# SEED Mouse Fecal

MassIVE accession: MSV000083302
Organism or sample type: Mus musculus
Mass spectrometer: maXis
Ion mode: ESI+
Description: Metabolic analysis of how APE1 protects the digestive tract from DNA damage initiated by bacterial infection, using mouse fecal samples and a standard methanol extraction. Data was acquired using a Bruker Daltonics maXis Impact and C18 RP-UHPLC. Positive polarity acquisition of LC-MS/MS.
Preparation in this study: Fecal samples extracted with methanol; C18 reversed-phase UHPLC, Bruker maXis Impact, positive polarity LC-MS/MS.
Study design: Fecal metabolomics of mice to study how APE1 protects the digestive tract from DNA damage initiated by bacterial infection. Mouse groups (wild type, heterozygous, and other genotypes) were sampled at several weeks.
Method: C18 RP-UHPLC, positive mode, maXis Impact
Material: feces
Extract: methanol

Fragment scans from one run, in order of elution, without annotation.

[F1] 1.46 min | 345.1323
|peak_mz|intensity|
|-----|-----|
|72.0818|5|
|84.0467|5|
|91.0551|5|
|110.0722|6|
|111.0566|6|
|119.0507|5|
|120.0460|7|
|126.0663|4|
|132.0450|48|
|133.0503|6|
|134.0602|11|
|136.0764|37|
|137.0442|5|
|150.0569|12|
|151.0628|19|
|166.0719|5|
|183.1157|4|
|194.0678|17|
|195.0734|7|
|201.1240|7|
|230.0930|5|
|231.0769|10|
|232.1092|14|
|242.0921|13|
|257.1033|15|
|259.1199|36|
|260.1189|6|
|277.1286|4|
|284.1153|69|
|285.1177|12|
|302.1257|35|
|303.1293|6|
|327.1201|100|
|328.1226|12|
|343.2071|4|
|345.1314|73|

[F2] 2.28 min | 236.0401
|peak_mz|intensity|
|-----|-----|
|86.0996|4|
|106.0654|3|
|107.0506|11|
|116.0505|16|
|120.0815|4|
|123.0453|4|
|123.0837|4|
|134.0619|15|
|144.0451|22|
|146.0597|10|
|148.0377|6|
|162.0556|100|
|163.0569|7|
|164.0694|3|
|172.0138|3|
|174.0230|4|
|175.0263|4|
|179.0226|3|
|184.0100|4|
|184.9913|3|
|187.9805|4|
|190.0150|4|
|190.0506|9|
|192.0346|6|
|195.9725|5|
|200.0036|6|
|202.0191|6|
|204.0172|3|
|205.9894|5|
|208.0600|6|
|217.9886|5|
|218.0177|3|
|220.0265|4|
|221.9855|4|
|231.9666|4|
|233.9841|5|

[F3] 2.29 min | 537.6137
|peak_mz|intensity|
|-----|-----|
|162.0558|100|
|163.0586|11|
|190.0509|29|
|191.0533|4|
|202.0185|2|
|208.0610|63|
|209.0646|9|
|236.0390|3|
|246.0085|27|
|247.0129|4|
|264.0190|28|
|265.0225|3|
|282.0297|34|
|283.0348|4|
|300.0403|4|
|331.2248|2|
|453.0610|76|
|454.0648|18|
|455.0680|4|
|471.0710|16|
|472.0742|4|

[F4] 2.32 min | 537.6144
|peak_mz|intensity|
|-----|-----|
|162.0557|100|
|163.0589|9|
|190.0504|30|
|191.0534|4|
|208.0612|45|
|209.0647|7|
|236.0376|2|
|246.0078|24|
|247.0100|2|
|264.0193|28|
|265.0227|3|
|282.0293|29|
|283.0315|4|
|300.0399|4|
|453.0608|71|
|454.0644|19|
|455.0656|3|
|471.0697|12|
|472.0750|3|

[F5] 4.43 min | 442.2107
|peak_mz|intensity|
|-----|-----|
|72.0821|5|
|124.0755|3|
|133.1023|3|
|137.0606|100|
|138.0642|9|
|159.1191|2|
|177.0547|4|
|179.0704|13|
|201.0555|21|
|206.0834|3|
|250.1447|47|
|251.1467|9|
|256.0614|16|
|257.0674|3|
|263.0718|6|
|264.0778|2|
|265.0913|4|
|267.1704|22|
|268.1737|4|
|272.1281|4|
|291.0672|13|
|292.0692|3|
|295.0970|3|
|297.1140|5|
|298.1098|7|
|299.1113|3|
|315.1350|4|
|323.0915|67|
|324.0960|12|
|325.1010|3|
|353.2505|3|
|394.1618|3|
|422.1603|15|
|423.1662|5|
|439.1853|22|
|440.1941|5|

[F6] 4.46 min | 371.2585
|peak_mz|intensity|
|-----|-----|
|81.0710|14|
|95.0861|17|
|107.0865|15|
|119.0869|26|
|121.1010|22|
|131.0863|17|
|143.0872|15|
|145.1008|38|
|147.1183|29|
|151.1120|19|
|155.0873|14|
|157.1017|45|
|159.1171|25|
|163.1128|14|
|169.1006|20|
|171.1168|22|
|173.1334|14|
|183.1176|26|
|185.1336|25|
|187.1489|15|
|197.1344|25|
|199.1473|18|
|209.1332|15|
|211.1484|26|
|213.1634|17|
|225.1656|19|
|227.1439|17|
|239.1794|25|
|252.1872|20|
|259.1692|19|
|270.1989|21|
|317.2267|22|
|335.2373|55|
|353.2479|100|
|354.2516|28|
|371.2572|73|

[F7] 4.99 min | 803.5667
|peak_mz|intensity|
|-----|-----|
|323.2379|7|
|341.2485|100|
|342.2518|25|
|343.2557|3|
|353.2480|3|
|355.2641|9|
|356.2682|2|
|359.2591|44|
|360.2625|11|
|373.2745|6|
|377.2694|3|

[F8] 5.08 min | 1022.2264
|peak_mz|intensity|
|-----|-----|
|159.1178|3|
|337.2538|9|
|338.2574|2|
|343.2643|2|
|355.2644|66|
|356.2675|17|
|357.2707|2|
|373.2746|100|
|374.2781|27|
|375.2810|4|
|391.2852|72|
|392.2886|19|
|393.2916|3|
|817.5817|7|
|818.5850|4|

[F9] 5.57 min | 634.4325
|peak_mz|intensity|
|-----|-----|
|179.1048|2|
|180.1032|5|
|293.2121|2|
|345.1474|4|
|444.3109|9|
|445.3156|3|
|460.3057|5|
|462.3221|100|
|463.3268|33|
|464.3358|6|
|632.3598|3|
|632.4230|6|
|634.4318|21|

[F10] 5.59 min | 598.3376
|peak_mz|intensity|
|-----|-----|
|146.0604|2|
|159.1181|4|
|161.1327|2|
|162.0560|100|
|163.0594|12|
|163.1127|2|
|180.1027|14|
|181.0862|3|
|190.0506|41|
|191.0534|6|
|192.0651|2|
|208.0611|56|
|209.0638|6|
|283.1142|3|
|293.2120|3|
|303.1674|2|
|337.2472|2|
|355.2631|6|
|371.2581|3|
|471.2444|2|
|555.2631|3|
|595.3425|7|
|596.3637|3|

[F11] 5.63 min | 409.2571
|peak_mz|intensity|
|-----|-----|
|81.0718|9|
|93.0730|6|
|95.0869|14|
|97.0652|7|
|105.0691|8|
|107.0888|11|
|109.1027|14|
|120.0924|6|
|121.0644|6|
|121.1029|15|
|129.0706|6|
|131.0873|6|
|133.1026|14|
|134.1090|6|
|135.1176|9|
|143.0829|6|
|145.1037|12|
|147.1195|8|
|157.1007|10|
|159.0808|6|
|159.1193|14|
|161.1319|6|
|173.1348|10|
|177.1293|6|
|182.1180|13|
|185.1334|14|
|189.1653|9|
|199.1464|10|
|213.1663|6|
|215.1797|7|
|227.1807|11|
|239.1253|6|
|254.2025|7|
|269.1349|7|
|383.2946|7|
|409.2564|100|

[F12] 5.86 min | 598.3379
|peak_mz|intensity|
|-----|-----|
|145.1016|2|
|159.1170|2|
|162.0556|100|
|163.0593|12|
|190.0508|46|
|191.0538|6|
|208.0612|76|
|209.0645|9|
|245.1540|3|
|337.2523|2|
|355.2640|44|
|356.2669|14|

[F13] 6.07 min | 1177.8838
|peak_mz|intensity|
|-----|-----|
|339.2694|8|
|357.2801|100|
|358.2832|33|
|359.2863|4|
|375.2902|23|
|376.2935|6|
|393.3004|2|
|767.5821|4|
|768.5854|2|
|785.5920|18|
|786.5955|10|
|787.5992|3|

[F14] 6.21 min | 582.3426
|peak_mz|intensity|
|-----|-----|
|128.0507|4|
|146.0608|100|
|147.0638|11|
|159.1181|2|
|174.0558|60|
|175.0593|7|
|192.0663|70|
|193.0697|8|
|199.1490|3|
|213.1650|2|
|227.1436|2|
|227.1809|2|
|245.1545|4|
|247.1702|3|
|319.2438|2|
|337.2526|3|
|355.2640|58|
|356.2673|18|
|357.2711|2|

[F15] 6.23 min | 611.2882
|peak_mz|intensity|
|-----|-----|
|95.0860|4|
|97.0673|4|
|109.1017|4|
|113.0611|4|
|123.0434|7|
|123.0826|4|
|123.1184|4|
|137.0616|5|
|139.0766|4|
|145.1033|5|
|151.1150|4|
|159.1164|5|
|163.1103|4|
|177.0882|9|
|185.1321|4|
|193.0854|5|
|195.1014|6|
|197.0814|4|
|211.1321|4|
|219.1025|4|
|219.1320|4|
|221.1150|9|
|253.1045|4|
|253.1414|4|
|255.1192|4|
|265.1437|5|
|277.2154|5|
|279.1539|5|
|293.1367|4|
|293.2126|8|
|295.1545|5|
|355.2637|9|
|608.3661|7|
|609.3224|9|
|609.3612|11|
|611.2872|100|

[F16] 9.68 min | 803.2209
|peak_mz|intensity|
|-----|-----|
|108.0866|2|
|117.0919|5|
|123.0425|2|
|133.0874|2|
|157.1222|2|
|175.1331|3|
|181.0839|1|
|186.1236|2|
|197.0784|2|
|209.0795|2|
|211.0963|2|
|233.1754|2|
|237.1102|2|
|251.1270|2|
|380.2466|2|
|389.2532|2|
|403.1970|1|
|409.2699|4|
|409.7710|1|
|438.2866|2|
|447.2929|2|
|467.3095|3|
|467.8104|2|
|496.3303|3|
|496.8289|2|
|525.3519|3|
|525.8550|2|
|526.3546|1|
|554.3701|2|
|583.3928|2|
|612.4122|2|
|621.4222|1|
|679.4626|2|
|737.5008|2|
|795.5430|2|
|803.2186|100|

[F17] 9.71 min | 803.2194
|peak_mz|intensity|
|-----|-----|
|99.0807|2|
|115.0767|2|
|117.0923|4|
|123.0419|3|
|137.0579|1|
|157.1240|2|
|166.1280|1|
|175.1344|3|
|197.0801|2|
|215.1435|1|
|233.1749|2|
|244.1666|1|
|255.1200|1|
|351.2256|2|
|380.2424|2|
|389.2550|1|
|409.2674|3|
|438.2882|4|
|438.7887|2|
|447.2967|1|
|467.3080|3|
|467.8157|1|
|496.3300|3|
|496.8309|2|
|505.3312|1|
|525.3510|3|
|525.8506|1|
|554.3696|3|
|583.8875|1|
|612.4124|2|
|621.4156|2|
|641.4384|1|
|679.4630|2|
|737.4960|1|
|795.5416|2|
|803.2184|100|

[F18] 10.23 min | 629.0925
|peak_mz|intensity|
|-----|-----|
|121.0636|4|
|123.0425|14|
|137.0583|13|
|179.0693|6|
|179.1038|5|
|181.0841|13|
|183.0634|4|
|191.0673|3|
|193.0841|5|
|195.1003|7|
|197.0783|11|
|209.0778|7|
|211.0945|5|
|221.1190|4|
|223.0941|4|
|237.1110|8|
|251.1251|5|
|253.1059|4|
|253.1421|5|
|255.1231|10|
|267.1194|7|
|269.1349|5|
|281.1366|5|
|293.1394|4|
|295.1518|6|
|307.1504|4|
|311.1472|5|
|325.1650|8|
|327.1444|5|
|329.1555|14|
|341.1620|6|
|563.3737|4|
|571.5020|4|
|627.3234|4|
|627.5302|26|
|629.0933|100|

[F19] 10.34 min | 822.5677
|peak_mz|intensity|
|-----|-----|
|117.0918|1|
|123.0427|1|
|157.1225|1|
|175.1335|1|
|197.0798|1|
|237.1130|1|
|255.1227|1|
|380.2480|2|
|409.2682|2|
|438.2873|3|
|447.2915|1|
|467.3077|3|
|467.8110|2|
|496.3290|3|
|496.8319|1|
|525.3526|2|
|525.8520|2|
|554.3679|1|
|554.8743|1|
|583.3905|1|
|612.4181|2|
|621.4147|1|
|641.4324|1|
|679.4628|1|
|795.5393|2|
|818.8802|3|
|819.2145|6|
|819.5458|3|
|819.8834|2|
|820.0449|1|
|820.2238|1|
|820.2949|2|
|820.5520|2|
|820.7977|2|
|821.0464|1|
|822.5656|100|

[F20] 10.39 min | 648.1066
|peak_mz|intensity|
|-----|-----|
|123.0429|10|
|137.0588|5|
|153.0530|3|
|179.0685|3|
|181.0845|4|
|183.0647|4|
|193.0844|4|
|195.0991|4|
|197.0795|6|
|209.0795|5|
|211.0950|2|
|235.1294|2|
|237.1103|3|
|251.1269|5|
|253.1038|3|
|255.1198|5|
|267.1226|2|
|269.1364|3|
|271.1146|3|
|295.1537|3|
|311.1484|4|
|313.1647|4|
|329.1580|12|
|341.1581|4|
|343.1720|2|
|438.2908|3|
|447.2936|2|
|563.3692|2|
|585.5200|3|
|621.4140|2|
|644.6882|3|
|645.4444|3|
|645.5084|6|
|645.5403|6|
|646.5553|3|
|648.1058|100|

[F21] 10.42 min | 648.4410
|peak_mz|intensity|
|-----|-----|
|123.0425|9|
|137.0581|4|
|164.0839|2|
|181.0848|8|
|183.0620|2|
|193.0860|4|
|195.0989|3|
|197.0783|7|
|207.0967|2|
|209.0790|3|
|211.0961|3|
|217.1064|2|
|223.0930|2|
|235.1317|2|
|237.1096|3|
|251.1308|2|
|253.1086|3|
|255.1224|5|
|267.1241|2|
|295.1493|3|
|313.1628|3|
|323.1449|2|
|329.1584|13|
|341.1570|4|
|343.1736|3|
|345.1555|4|
|387.2007|2|
|409.2668|2|
|438.2931|3|
|447.2938|2|
|505.3391|2|
|645.3502|2|
|645.4426|3|
|645.5426|6|
|646.5377|2|
|648.4400|100|

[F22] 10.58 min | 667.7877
|peak_mz|intensity|
|-----|-----|
|123.0428|5|
|137.0576|3|
|177.0894|2|
|181.0838|2|
|183.0633|2|
|195.0984|2|
|197.0790|4|
|211.0945|2|
|223.0946|2|
|237.1101|4|
|255.1181|3|
|283.1159|2|
|295.1528|2|
|307.1504|3|
|309.1710|2|
|311.1466|2|
|329.1573|3|
|351.2219|3|
|367.1708|2|
|369.1912|2|
|380.2450|2|
|389.2522|2|
|438.2870|3|
|447.2899|2|
|467.8076|2|
|496.3253|2|
|525.3472|2|
|621.4156|2|
|665.3344|2|
|667.7861|100|

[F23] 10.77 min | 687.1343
|peak_mz|intensity|
|-----|-----|
|123.0419|6|
|137.0590|2|
|163.0752|2|
|179.0693|2|
|179.1051|2|
|181.0849|3|
|193.0852|2|
|195.0982|2|
|197.0787|2|
|209.0806|3|
|223.0952|2|
|237.1111|2|
|255.1217|4|
|309.1343|2|
|313.1612|2|
|325.1654|2|
|329.1571|6|
|369.1855|2|
|380.2477|2|
|381.1899|2|
|383.2015|2|
|385.1843|2|
|409.2654|2|
|438.2853|2|
|447.2937|2|
|467.3100|2|
|496.3285|2|
|627.5649|2|
|679.4639|2|
|684.4661|3|
|684.7111|6|
|684.9638|4|
|685.2084|3|
|685.4371|5|
|685.5761|4|
|687.1348|100|

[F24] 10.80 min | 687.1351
|peak_mz|intensity|
|-----|-----|
|123.0428|5|
|137.0585|2|
|175.1329|1|
|179.0673|1|
|181.0838|2|
|193.0832|2|
|195.1022|2|
|197.0790|2|
|209.0775|2|
|211.0954|1|
|237.1106|2|
|253.1045|2|
|255.1190|2|
|271.1144|1|
|295.1514|2|
|311.1473|2|
|329.1582|5|
|341.1575|1|
|369.1917|2|
|380.2480|2|
|385.1865|2|
|387.2011|1|
|389.2499|2|
|409.2654|2|
|438.2869|2|
|467.3111|2|
|496.3270|2|
|505.3330|2|
|525.3501|2|
|684.4594|3|
|684.7122|6|
|684.9632|4|
|685.2121|3|
|685.4401|5|
|685.5754|3|
|687.1351|100|

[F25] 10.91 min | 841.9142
|peak_mz|intensity|
|-----|-----|
|99.0808|1|
|117.0912|1|
|123.0420|2|
|181.0828|1|
|186.1234|1|
|195.1009|1|
|197.0803|1|
|211.0951|1|
|237.1105|1|
|255.1192|1|
|351.2252|1|
|380.2511|1|
|385.1848|1|
|387.2018|1|
|389.2563|1|
|409.2671|1|
|409.7720|1|
|438.2895|2|
|438.7918|1|
|467.3073|2|
|467.8120|2|
|496.3311|2|
|505.3357|1|
|525.3533|2|
|525.8562|1|
|554.3716|1|
|554.8719|2|
|583.3937|2|
|583.8897|1|
|612.4146|1|
|621.4185|1|
|641.4357|1|
|699.9792|1|
|795.5401|1|
|839.4260|1|
|841.9125|100|

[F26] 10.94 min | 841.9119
|peak_mz|intensity|
|-----|-----|
|117.0908|1|
|123.0427|2|
|137.0589|1|
|157.1048|1|
|157.1230|1|
|181.0840|1|
|186.1242|1|
|195.1016|1|
|197.0800|1|
|351.2229|1|
|371.2389|1|
|380.2487|1|
|387.1995|1|
|389.2527|1|
|409.2635|2|
|438.2883|2|
|438.7938|1|
|443.2269|1|
|447.2953|1|
|467.3104|2|
|467.8051|1|
|496.3293|3|
|525.3475|2|
|525.8542|1|
|554.3681|2|
|583.3958|2|
|583.8906|1|
|612.4117|2|
|612.9129|1|
|621.4136|1|
|641.4288|1|
|679.4559|1|
|737.4957|1|
|795.5396|1|
|840.3840|1|
|841.9118|100|

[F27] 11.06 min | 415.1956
|peak_mz|intensity|
|-----|-----|
|97.0663|12|
|121.0639|14|
|123.0423|77|
|124.0470|12|
|125.0230|9|
|137.0582|18|
|139.0719|12|
|163.0775|9|
|165.0528|16|
|165.0918|9|
|167.0662|10|
|179.0670|14|
|181.0836|20|
|183.0639|22|
|193.0847|13|
|193.1174|11|
|195.0989|18|
|197.0787|30|
|207.0985|16|
|209.0796|100|
|210.0831|14|
|211.0994|10|
|221.1158|19|
|223.0943|32|
|237.1097|13|
|255.1231|41|
|267.1188|18|
|283.1165|13|
|329.1536|10|
|359.2555|10|
|361.2685|9|
|413.1792|16|
|413.2179|10|
|413.2536|10|
|413.2903|18|
|415.1908|30|

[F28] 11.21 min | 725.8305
|peak_mz|intensity|
|-----|-----|
|123.0420|4|
|137.0579|3|
|181.0836|3|
|193.0842|1|
|195.1013|2|
|197.0794|4|
|209.0778|2|
|211.0954|2|
|221.1182|2|
|235.1301|1|
|237.1113|2|
|251.1267|2|
|253.1094|1|
|255.1207|1|
|271.1146|1|
|323.1491|1|
|329.1593|3|
|341.1567|2|
|345.1495|1|
|357.1534|1|
|385.1849|1|
|387.2001|1|
|403.1973|2|
|409.2161|1|
|409.2690|2|
|438.2859|1|
|447.2921|1|
|467.3055|1|
|467.8095|1|
|496.3292|2|
|679.4573|1|
|685.4372|10|
|686.4429|5|
|687.4492|1|
|723.3547|2|
|725.8290|100|

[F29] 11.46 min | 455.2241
|peak_mz|intensity|
|-----|-----|
|121.0639|17|
|123.0424|100|
|137.0578|28|
|139.0723|12|
|165.0534|16|
|177.0893|22|
|179.0707|12|
|179.1055|25|
|181.0848|47|
|183.0645|30|
|191.1063|12|
|193.0831|39|
|195.0984|20|
|197.0782|31|
|205.1221|12|
|207.1006|21|
|209.0776|56|
|221.1160|22|
|223.0945|22|
|235.1308|22|
|237.1097|25|
|239.0896|14|
|251.0891|17|
|251.1275|18|
|253.1034|15|
|255.1206|30|
|265.1057|15|
|265.1397|14|
|267.1210|32|
|309.1317|12|
|309.1710|11|
|311.1479|14|
|325.1620|16|
|453.2078|26|
|453.2485|22|
|455.2246|22|

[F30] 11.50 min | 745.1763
|peak_mz|intensity|
|-----|-----|
|123.0425|2|
|137.0581|3|
|177.0902|1|
|181.0847|2|
|193.0845|1|
|195.0999|1|
|197.0791|2|
|209.0789|1|
|223.0976|1|
|237.1103|1|
|253.1054|1|
|253.1428|1|
|255.1213|3|
|295.1515|1|
|311.1476|1|
|313.1680|1|
|329.1577|2|
|369.1906|1|
|385.1848|2|
|387.1992|1|
|403.1942|1|
|409.2658|2|
|438.2868|2|
|438.7935|1|
|439.2285|1|
|443.2233|1|
|447.2898|1|
|467.3045|2|
|496.3306|1|
|525.3494|1|
|554.3747|1|
|737.5063|1|
|742.9931|1|
|743.2502|2|
|743.5031|1|
|745.1762|100|

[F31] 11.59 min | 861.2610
|peak_mz|intensity|
|-----|-----|
|123.0403|1|
|137.0583|3|
|181.0851|1|
|197.0788|3|
|209.0789|1|
|211.0955|2|
|237.1103|1|
|251.1268|1|
|253.1054|1|
|255.1230|1|
|387.1974|2|
|409.2700|1|
|427.2264|1|
|438.2932|2|
|438.7862|1|
|441.2067|1|
|447.2939|1|
|461.2347|1|
|467.3086|2|
|477.2374|1|
|496.3260|1|
|496.8340|1|
|505.3325|1|
|525.3517|3|
|525.8448|1|
|554.3689|1|
|583.3954|1|
|584.3871|1|
|612.4068|1|
|641.9359|1|
|853.5926|1|
|854.5900|1|
|858.5665|1|
|859.4186|2|
|859.5729|1|
|861.2597|100|

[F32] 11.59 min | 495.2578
|peak_mz|intensity|
|-----|-----|
|123.0427|100|
|137.0579|43|
|163.0752|20|
|177.0891|23|
|179.0679|22|
|181.0855|32|
|183.0636|22|
|193.0827|38|
|195.1007|18|
|197.0793|40|
|205.0836|20|
|207.1003|17|
|209.0790|29|
|210.0823|17|
|211.0932|20|
|221.1163|17|
|223.0940|28|
|233.1149|18|
|235.1314|23|
|237.1083|44|
|239.0920|15|
|251.0879|15|
|251.1271|23|
|253.1072|21|
|255.1213|17|
|267.1219|26|
|277.1443|16|
|293.1368|17|
|293.1749|20|
|295.1524|19|
|307.1529|20|
|309.1677|24|
|367.1748|17|
|493.2389|40|
|493.3136|20|
|495.2567|23|

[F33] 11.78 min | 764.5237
|peak_mz|intensity|
|-----|-----|
|123.0418|2|
|137.0577|1|
|181.0836|1|
|195.1023|1|
|197.0796|2|
|209.0804|1|
|211.0934|1|
|223.0976|1|
|237.1118|1|
|255.1226|2|
|271.1152|1|
|311.1472|1|
|325.1613|1|
|329.1581|1|
|341.1570|1|
|351.2231|1|
|357.1439|1|
|380.2485|1|
|385.1809|1|
|387.1985|2|
|389.2472|1|
|403.1962|2|
|409.2628|1|
|415.1956|1|
|438.2891|1|
|443.2245|1|
|447.2970|1|
|459.2223|1|
|461.2375|1|
|467.3077|1|
|496.3305|1|
|525.3441|1|
|554.3743|1|
|761.3885|1|
|762.6348|1|
|764.5238|100|

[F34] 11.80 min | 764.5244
|peak_mz|intensity|
|-----|-----|
|117.0921|1|
|123.0433|1|
|137.0585|1|
|181.0838|2|
|195.0998|1|
|197.0799|2|
|209.0794|1|
|211.0960|1|
|237.1117|1|
|255.1220|2|
|267.1240|1|
|311.1495|1|
|329.1568|1|
|341.1545|1|
|345.1501|1|
|369.1888|1|
|380.2464|1|
|385.1856|1|
|387.1997|2|
|397.1840|1|
|399.2010|1|
|403.1960|2|
|409.2666|1|
|415.1920|1|
|438.2895|1|
|443.2242|1|
|447.2949|1|
|459.2160|1|
|467.3095|2|
|467.8106|1|
|496.3297|2|
|525.3528|2|
|641.4383|1|
|737.4988|1|
|761.3944|1|
|764.5242|100|

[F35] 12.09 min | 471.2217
|peak_mz|intensity|
|-----|-----|
|121.0636|13|
|123.0418|100|
|137.0579|43|
|165.0518|25|
|177.0907|13|
|179.0682|27|
|179.1044|20|
|181.0820|46|
|183.0645|19|
|193.0861|42|
|195.1017|21|
|197.0796|50|
|207.0986|31|
|209.0797|68|
|211.0941|16|
|221.1176|20|
|223.0955|47|
|223.1290|14|
|235.1317|17|
|237.1088|36|
|239.0871|20|
|239.1263|15|
|251.1257|19|
|253.1403|13|
|255.1227|38|
|267.1203|42|
|269.1366|14|
|271.1192|14|
|281.1369|27|
|283.1157|31|
|295.1542|15|
|311.1491|17|
|325.1600|22|
|339.1414|16|
|469.2057|14|
|469.2426|36|

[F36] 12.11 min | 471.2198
|peak_mz|intensity|
|-----|-----|
|121.0644|19|
|123.0431|100|
|124.0476|13|
|125.0216|20|
|137.0582|45|
|153.0526|13|
|165.0519|16|
|177.0905|18|
|179.0675|34|
|179.1058|18|
|181.0854|53|
|193.0840|53|
|195.1003|37|
|197.0790|43|
|209.0790|69|
|211.0965|19|
|221.1157|16|
|223.0955|58|
|225.0816|13|
|235.1359|15|
|237.1105|38|
|239.0904|17|
|251.0900|13|
|251.1276|22|
|253.1065|13|
|255.1222|30|
|265.1038|18|
|267.1206|49|
|269.1377|19|
|279.1227|13|
|281.1365|15|
|323.1473|14|
|325.1605|17|
|353.1927|14|
|469.2436|34|
|471.2169|23|
